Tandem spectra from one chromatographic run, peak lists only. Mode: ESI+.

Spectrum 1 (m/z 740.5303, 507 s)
mz  abundance
121.1021  0.078
131.0838  0.061
147.1151  0.048
161.1352  0.046
171.1198  0.059
175.1452  0.052
197.1332  0.048
231.1779  0.062
231.2129  0.067
236.1527  0.036
241.1951  0.059
259.2081  0.126
305.2104  0.156
315.2436  0.038
333.2419  0.161
474.3773  0.086
475.3856  0.048
484.2931  0.147
485.2909  0.038
502.2983  0.071
581.4184  0.180
582.4259  0.080
603.5388  0.076
604.5364  0.041
722.5233  0.379
723.5203  0.179
724.5443  0.049
740.5333  1.000

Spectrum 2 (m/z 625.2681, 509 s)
mz  abundance
393.9710  0.032
477.9895  0.056
538.2597  0.064
540.0078  0.126
558.0195  0.056
565.2463  0.040
566.2496  0.030
622.0300  1.000
623.0323  0.258
625.2669  0.118

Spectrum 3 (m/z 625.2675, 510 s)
mz  abundance
393.9698  0.035
475.9950  0.038
477.9914  0.059
538.2601  0.032
540.0083  0.131
558.0178  0.053
622.0303  1.000
623.0336  0.247
625.2694  0.064

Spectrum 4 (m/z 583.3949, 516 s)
mz  abundance
117.0911  0.018
175.1338  0.010
209.1355  0.005
233.1724  0.006
255.1595  0.007
313.1976  0.006
331.2104  0.008
389.2557  0.016
447.2949  0.010
505.3319  0.009
563.3773  0.007
580.3884  0.006
580.8865  0.006
583.3939  1.000

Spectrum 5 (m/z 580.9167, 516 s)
mz  abundance
117.0909  1.000
118.0923  0.217
121.0997  0.277
145.0987  0.268
147.0836  0.173
175.1339  0.867
186.1233  0.268
233.1739  0.403
234.1769  0.179
313.1963  0.478
331.2020  0.290
371.2414  0.387
389.2505  0.754
429.2844  0.197
447.2958  0.613
448.2982  0.193
505.3336  0.290
506.3475  0.201
563.3818  0.274

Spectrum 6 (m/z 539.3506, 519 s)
mz  abundance
516.3527  0.079
516.8520  0.056
539.3492  1.000

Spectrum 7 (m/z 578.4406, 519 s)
mz  abundance
117.0902  0.982
157.1004  0.190
175.1319  0.419
233.1725  0.262
255.1594  0.153
291.2202  0.205
313.1997  0.304
331.2090  0.388
371.2347  0.151
389.2523  0.646
447.2957  1.000
448.2944  0.186
503.3188  0.149
505.3310  0.642
506.3489  0.153
563.3842  0.603

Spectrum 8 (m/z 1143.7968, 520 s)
mz  abundance
175.1324  0.028
1143.8003  1.000

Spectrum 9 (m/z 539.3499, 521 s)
mz  abundance
516.3461  0.113
516.8404  0.100
539.3497  1.000

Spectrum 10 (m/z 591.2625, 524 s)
mz  abundance
445.2430  0.007
461.2247  0.009
472.2322  0.007
473.2344  0.014
485.2382  0.012
487.2540  0.034
488.2570  0.014
489.2380  0.007
503.2433  0.011
505.2173  0.011
518.2292  0.008
529.2224  0.024
530.2299  0.024
531.2382  0.083
532.2476  0.086
533.2534  0.057
534.2559  0.015
589.1172  0.007
589.2464  0.216
591.2621  1.000

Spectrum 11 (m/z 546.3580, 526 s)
mz  abundance
101.0577  0.092
546.3563  1.000

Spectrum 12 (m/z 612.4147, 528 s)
mz  abundance
539.2433  1.000
540.2471  0.283
612.4146  0.632

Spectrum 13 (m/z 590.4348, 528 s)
mz  abundance
447.2200  0.056
459.2195  0.033
460.2269  0.108
461.2335  0.101
462.2405  0.033
492.2531  0.048
505.2253  0.116
533.2565  1.000
534.2598  0.244
564.2396  0.075
565.2828  0.077
575.2680  0.030

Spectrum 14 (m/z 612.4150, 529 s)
mz  abundance
117.0906  0.022
175.1315  0.008
313.1980  0.011
389.2541  0.015
447.2950  0.013
539.2449  0.259
540.2497  0.045
612.4153  1.000

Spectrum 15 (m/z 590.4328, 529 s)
mz  abundance
117.0915  0.032
175.1337  0.036
447.2224  0.055
459.2219  0.045
460.2278  0.110
461.2357  0.094
492.2528  0.053
505.2264  0.117
519.2431  0.030
533.2564  1.000
534.2596  0.259
535.2612  0.033
564.2391  0.087
565.2854  0.070
575.2654  0.033

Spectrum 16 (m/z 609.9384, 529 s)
mz  abundance
99.0781  0.130
115.0744  0.127
117.0913  0.804
157.1041  0.241
175.1348  1.000
176.1362  0.145
186.1244  0.153
255.1568  0.183
291.2173  0.148
313.1981  0.417
331.2084  0.367
371.2421  0.256
389.2552  0.451
390.2588  0.157
429.2881  0.126
447.2966  0.584
505.3416  0.282
539.2427  0.883
563.3791  0.282
603.4097  0.150
607.2591  0.670
608.2603  0.417

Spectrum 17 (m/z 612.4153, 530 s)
mz  abundance
117.0909  0.016
175.1323  0.016
186.1287  0.006
233.1764  0.010
313.2019  0.006
331.2094  0.007
389.2554  0.015
429.2867  0.006
447.2964  0.016
448.2990  0.008
505.3322  0.011
539.2463  0.017
563.3759  0.007
609.2810  0.006
612.4161  1.000

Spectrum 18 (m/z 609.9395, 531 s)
mz  abundance
115.0746  0.229
117.0918  0.995
157.1033  0.253
157.1221  0.203
175.1310  0.866
186.1243  0.285
233.1747  0.645
234.1791  0.174
255.1568  0.218
313.1954  0.298
331.2111  0.330
371.2415  0.293
389.2500  1.000
447.2969  0.907
448.3090  0.141
505.3375  0.893
506.3419  0.290
563.3782  0.510
564.3771  0.350
603.4120  0.170
607.2515  0.385
608.2661  0.368

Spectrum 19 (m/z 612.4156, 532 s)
mz  abundance
117.0913  0.019
157.1028  0.007
175.1329  0.011
313.1979  0.012
331.2106  0.009
371.2405  0.006
389.2522  0.018
447.2938  0.023
505.3346  0.019
506.3405  0.005
539.2436  0.010
563.3768  0.014
564.3900  0.005
609.4098  0.005
612.4155  1.000

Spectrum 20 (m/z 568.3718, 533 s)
mz  abundance
87.0431  0.067
117.0366  0.027
310.3047  0.033
545.3699  0.084
545.8715  0.046
546.3786  0.035
568.3704  1.000

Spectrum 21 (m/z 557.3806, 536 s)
mz  abundance
167.0544  0.059
223.0649  0.835
224.0660  0.365
225.0445  0.612
226.0440  0.116
227.0416  0.058
266.9984  0.098
281.0524  0.144
282.0532  0.070
285.0109  0.553
286.0105  0.255
287.0100  0.110
297.0870  0.084
298.0803  0.046
299.0620  0.915
300.0621  0.356
301.0644  0.146
303.0194  0.072
355.0706  1.000
356.0720  0.499
357.0681  0.344
358.0674  0.070
359.0429  0.068
360.0208  0.057
371.0986  0.134
372.1033  0.098
373.0927  0.088
374.0810  0.057

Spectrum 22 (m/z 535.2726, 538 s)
mz  abundance
223.0645  0.048
225.0424  0.025
285.0174  0.020
299.0635  0.023
355.0722  0.032
356.0629  0.012
371.1011  0.015
433.2054  0.026
435.2574  0.040
436.2580  0.013
447.2199  0.061
448.2324  0.013
506.2308  0.027
507.2787  0.129
508.2757  0.043
517.2560  0.015
520.2412  0.015
535.2715  1.000

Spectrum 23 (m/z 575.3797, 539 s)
mz  abundance
101.0581  0.071
575.3793  1.000

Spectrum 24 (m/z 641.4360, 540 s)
mz  abundance
117.0903  0.029
175.1335  0.024
186.1227  0.012
283.2628  0.008
313.1995  0.009
331.2055  0.010
371.2447  0.009
389.2487  0.014
447.2968  0.014
563.3833  0.016
621.4142  0.013
638.4131  0.019
639.3887  0.011
639.4270  0.015
641.4359  1.000

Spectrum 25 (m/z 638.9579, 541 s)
mz  abundance
117.0904  1.000
157.1200  0.233
175.1353  0.882
186.1216  0.171
233.1759  0.216
313.1990  0.238
371.2392  0.178
389.2545  0.454
390.2479  0.278
447.2971  0.246
505.3378  0.328
563.3724  0.259
621.4224  0.223
622.4189  0.233
636.5066  0.165
637.3070  0.240
637.4016  0.345

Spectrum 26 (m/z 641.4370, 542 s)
mz  abundance
99.0814  0.006
117.0930  0.019
175.1328  0.022
233.1774  0.011
291.2182  0.008
313.2010  0.009
331.2125  0.007
389.2539  0.019
447.2948  0.021
505.3377  0.031
563.3787  0.016
621.4239  0.011
639.4136  0.011
641.4370  1.000

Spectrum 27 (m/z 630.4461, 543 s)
mz  abundance
81.0318  0.086
99.0817  0.172
115.0748  0.163
117.0911  1.000
157.1030  0.169
175.1332  0.513
186.1253  0.159
233.1757  0.270
255.1563  0.095
313.2001  0.359
331.2109  0.359
371.2433  0.270
389.2534  0.658
390.2526  0.147
429.2853  0.099
445.2796  0.108
447.2946  0.868
448.2967  0.167
487.3222  0.126
503.3265  0.118
505.3352  0.634
506.3424  0.179
545.3649  0.147
561.3627  0.094
563.3778  0.504
564.3795  0.197
621.4229  0.392
622.4227  0.136

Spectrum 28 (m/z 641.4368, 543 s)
mz  abundance
117.0919  0.011
175.1328  0.016
186.1250  0.007
233.1753  0.008
313.1960  0.008
331.2123  0.006
371.2413  0.006
389.2499  0.014
390.2563  0.005
447.2928  0.022
505.3354  0.013
506.3407  0.006
563.3776  0.014
564.3781  0.006
621.4229  0.009
641.4358  1.000

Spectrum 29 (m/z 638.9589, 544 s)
mz  abundance
59.0513  0.137
99.0789  0.139
115.0727  0.151
117.0904  0.529
157.1034  0.326
157.1232  0.253
175.1328  0.813
186.1214  0.226
233.1740  0.326
255.1618  0.128
291.2177  0.235
313.1984  0.462
331.2115  0.453
371.2421  0.253
389.2519  1.000
390.2553  0.163
429.2747  0.129
447.2942  0.900
448.2995  0.141
487.3246  0.118
503.3192  0.133
505.3384  0.640
561.3665  0.156
563.3778  0.765
564.3859  0.256
619.4197  0.147
621.4242  0.511
622.4184  0.142

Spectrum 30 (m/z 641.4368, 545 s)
mz  abundance
117.0898  0.010
175.1348  0.015
186.1247  0.006
233.1794  0.006
313.2003  0.009
331.2089  0.009
371.2429  0.005
389.2516  0.023
390.2579  0.008
447.2929  0.022
505.3361  0.020
506.3439  0.006
563.3817  0.015
564.3824  0.005
621.4211  0.011
641.4367  1.000

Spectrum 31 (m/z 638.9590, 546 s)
mz  abundance
117.0915  0.558
157.1056  0.148
157.1240  0.120
175.1339  0.397
186.1243  0.209
233.1752  0.299
313.1970  0.198
331.2112  0.216
371.2400  0.129
389.2540  0.471
390.2552  0.144
429.2837  0.170
447.2951  0.673
448.2978  0.113
505.3369  0.510
506.3405  0.147
548.2708  0.107
563.3792  0.358
564.3760  0.121
575.2652  0.323
576.2713  0.385
577.2724  0.144
607.2916  0.119
621.4229  0.339
622.4275  0.170
635.2874  0.391
636.2915  1.000
637.2979  0.331

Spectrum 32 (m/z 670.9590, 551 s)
mz  abundance
117.0887  0.036
175.1324  0.035
389.2493  0.034
575.5032  0.028
670.9604  1.000

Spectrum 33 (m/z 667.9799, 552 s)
mz  abundance
117.0904  1.000
137.1082  0.218
175.1350  0.518
186.1292  0.298
291.2191  0.229
313.1996  0.215
331.2086  0.278
389.2518  0.625
563.3778  0.474
622.0336  0.625
623.0309  0.209

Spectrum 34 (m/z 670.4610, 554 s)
mz  abundance
99.0810  0.005
115.0752  0.006
117.0906  0.029
157.1064  0.006
175.1339  0.013
186.1259  0.013
233.1759  0.008
313.2018  0.013
331.2119  0.009
371.2435  0.007
389.2567  0.014
429.2889  0.006
447.2964  0.019
505.3370  0.012
563.3793  0.013
621.4288  0.011
622.0349  0.007
670.4608  1.000

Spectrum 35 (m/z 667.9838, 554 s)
mz  abundance
115.0763  0.287
117.0907  0.958
137.1087  0.180
157.1050  0.506
175.1344  0.966
186.1245  0.523
215.1488  0.157
233.1715  0.408
255.1586  0.169
283.2598  0.170
291.2168  0.199
313.1995  0.359
331.2100  0.498
389.2559  0.676
429.2843  0.174
447.2923  1.000
448.2928  0.287
487.3219  0.204
505.3377  0.887
506.3393  0.170
561.3602  0.155
563.3831  0.540
621.4307  0.317
622.0387  0.363
622.4224  0.224
623.4176  0.150

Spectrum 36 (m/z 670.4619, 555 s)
mz  abundance
117.0920  0.027
157.1045  0.006
175.1348  0.011
186.1256  0.009
233.1778  0.011
313.2013  0.010
331.2135  0.009
371.2444  0.005
389.2543  0.021
390.2594  0.006
447.2999  0.017
448.3050  0.007
505.3407  0.018
506.3447  0.006
563.3821  0.020
621.4242  0.012
670.4624  1.000

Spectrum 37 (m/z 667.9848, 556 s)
mz  abundance
115.0750  0.121
117.0926  1.000
157.1056  0.212
157.1246  0.196
175.1349  0.806
186.1275  0.317
215.1480  0.156
233.1766  0.413
255.1584  0.208
291.2210  0.141
313.2003  0.285
331.2126  0.360
371.2450  0.204
389.2548  0.893
390.2609  0.208
429.2886  0.135
445.2768  0.128
447.2989  0.880
503.3242  0.192
505.3383  0.849
506.3462  0.234
545.3773  0.129
561.3627  0.130
563.3813  0.832
564.3902  0.155
621.4270  0.508
622.0327  0.167
622.4274  0.212

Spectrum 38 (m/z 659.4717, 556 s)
mz  abundance
87.0458  0.120
99.0808  0.121
115.0753  0.099
117.0921  1.000
157.1062  0.223
157.1241  0.224
175.1350  0.537
186.1253  0.170
233.1779  0.295
255.1603  0.107
313.2017  0.330
331.2125  0.354
371.2442  0.269
389.2548  0.899
390.2567  0.182
429.2867  0.109
447.2973  0.996
448.3035  0.261
487.3285  0.106
503.3264  0.108
505.3402  0.823
506.3420  0.191
561.3657  0.107
563.3824  0.537
564.3874  0.186
619.4064  0.101
621.4238  0.525
622.4298  0.114

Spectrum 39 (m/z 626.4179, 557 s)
mz  abundance
87.0454  0.040
117.0918  0.022
393.9765  0.020
477.9940  0.021
478.9995  0.022
540.0146  0.019
541.0135  0.057
559.0202  0.023
603.4142  0.073
603.9239  0.052
604.4166  0.025
623.0390  0.619
624.0389  0.173
626.4175  1.000

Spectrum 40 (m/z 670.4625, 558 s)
mz  abundance
117.0921  0.016
157.1048  0.010
175.1346  0.016
186.1253  0.009
233.1759  0.005
313.2023  0.008
331.2140  0.008
371.2441  0.007
389.2562  0.024
390.2587  0.005
447.2984  0.024
448.3028  0.007
505.3394  0.029
506.3432  0.006
563.3842  0.018
621.4255  0.015
670.4620  1.000

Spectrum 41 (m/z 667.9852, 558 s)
mz  abundance
99.0795  0.136
117.0914  0.743
157.1048  0.368
175.1345  0.679
176.1382  0.116
186.1245  0.353
233.1766  0.247
255.1604  0.131
313.2021  0.279
314.2079  0.117
331.2111  0.580
332.2130  0.102
371.2439  0.287
389.2557  0.897
390.2593  0.100
429.2887  0.123
447.2965  1.000
448.3015  0.382
487.3332  0.104
505.3394  0.854
506.3460  0.274
563.3806  0.770
564.3866  0.169
619.4084  0.144
621.4209  0.453
622.0351  0.152
622.4322  0.237

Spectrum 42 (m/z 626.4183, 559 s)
mz  abundance
477.0006  0.032
478.9846  0.038
540.0105  0.039
541.0170  0.103
559.0234  0.037
603.4130  0.048
623.0393  1.000
624.0411  0.247
626.4173  0.776

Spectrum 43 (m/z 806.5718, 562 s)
mz  abundance
146.9817  1.000
164.9979  0.079
184.0732  0.268
467.2547  0.065
601.5262  0.277
602.5212  0.138
623.5011  0.553
624.5076  0.164
627.5425  0.055
747.4974  0.545
748.5042  0.324
749.5021  0.074
751.5398  0.052
806.5744  0.807

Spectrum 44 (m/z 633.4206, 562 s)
mz  abundance
101.0602  0.093
633.4208  1.000

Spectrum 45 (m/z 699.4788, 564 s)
mz  abundance
117.0890  0.036
157.1228  0.008
175.1343  0.031
184.0789  0.011
186.1250  0.020
233.1719  0.008
313.2028  0.010
389.2527  0.016
447.2964  0.021
448.2976  0.009
505.3353  0.012
563.3723  0.012
601.5199  0.015
604.5295  0.008
679.4660  0.008
699.4790  1.000

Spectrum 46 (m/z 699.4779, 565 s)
mz  abundance
81.0317  0.009
117.0899  0.026
175.1344  0.010
184.0752  0.008
186.1257  0.015
233.1765  0.011
313.1942  0.017
331.2091  0.012
371.2423  0.009
389.2531  0.017
429.2842  0.006
445.2682  0.006
447.2941  0.029
505.3337  0.022
563.3737  0.014
601.5251  0.009
602.5187  0.007
621.4230  0.014
622.4214  0.007
679.4696  0.014
680.4669  0.008
699.4791  1.000

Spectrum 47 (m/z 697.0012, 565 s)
mz  abundance
117.0918  1.000
157.1053  0.222
175.1353  0.641
186.1248  0.460
233.1750  0.406
244.1651  0.177
255.1516  0.139
311.2984  0.170
313.2007  0.352
331.2083  0.205
371.2433  0.239
389.2525  0.545
429.2798  0.141
447.2949  0.857
448.3055  0.150
487.3203  0.133
505.3361  0.504
506.3383  0.143
561.3627  0.155
563.3773  0.665
564.3783  0.138
575.5013  0.133
601.5220  0.154
603.5397  0.147
621.4188  0.380
622.4249  0.156
679.4655  0.298
680.4703  0.201

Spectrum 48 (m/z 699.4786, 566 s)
mz  abundance
115.0746  0.005
117.0905  0.018
157.1021  0.007
175.1337  0.019
186.1258  0.010
233.1755  0.011
291.2198  0.006
313.1994  0.009
331.2074  0.009
371.2405  0.005
389.2535  0.030
447.2953  0.028
448.2975  0.007
505.3378  0.018
506.3449  0.007
563.3840  0.017
564.3766  0.006
621.4206  0.016
679.4648  0.010
699.4790  1.000

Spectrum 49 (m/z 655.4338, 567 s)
mz  abundance
87.0445  0.023
115.0765  0.006
117.0897  0.009
145.0858  0.007
200.1217  0.007
203.1291  0.011
311.2983  0.007
359.2088  0.008
447.2947  0.011
505.3326  0.017
533.3310  0.012
563.3734  0.018
564.3868  0.008
603.4161  0.011
621.4257  0.013
632.4321  0.036
632.9368  0.039
633.4426  0.022
633.9456  0.009
655.4349  1.000

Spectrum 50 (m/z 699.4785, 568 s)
mz  abundance
117.0912  0.019
157.1034  0.007
175.1336  0.015
186.1244  0.012
233.1755  0.007
313.2008  0.009
331.2104  0.008
371.2416  0.006
389.2537  0.025
390.2534  0.006
447.2946  0.029
448.3005  0.008
505.3370  0.029
506.3380  0.007
563.3773  0.023
564.3809  0.007
621.4225  0.015
622.4236  0.007
679.4636  0.012
680.4601  0.005
699.4787  1.000

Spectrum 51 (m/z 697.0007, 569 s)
mz  abundance
99.0802  0.114
115.0776  0.111
117.0910  0.627
157.1026  0.384
157.1220  0.232
175.1331  0.511
186.1238  0.328
215.1477  0.162
233.1754  0.352
255.1564  0.150
313.2005  0.175
331.2098  0.323
371.2419  0.203
389.2511  0.856
390.2537  0.152
447.2946  1.000
448.2987  0.221
487.3269  0.101
503.3175  0.123
505.3353  0.820
506.3415  0.250
563.3788  0.710
564.3802  0.224
619.4025  0.095
621.4211  0.489
622.4246  0.204
679.4621  0.442
680.4678  0.224

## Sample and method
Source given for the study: food metagenome
Mass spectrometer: maXis
Setting: solid material, frozen
Material: Algae_dried
Extract: ethanol-water (19:1)
Food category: food_source_NOS
Method: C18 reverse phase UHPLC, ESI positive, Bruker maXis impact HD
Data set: GFOP - Food - Beverage - Data set 1
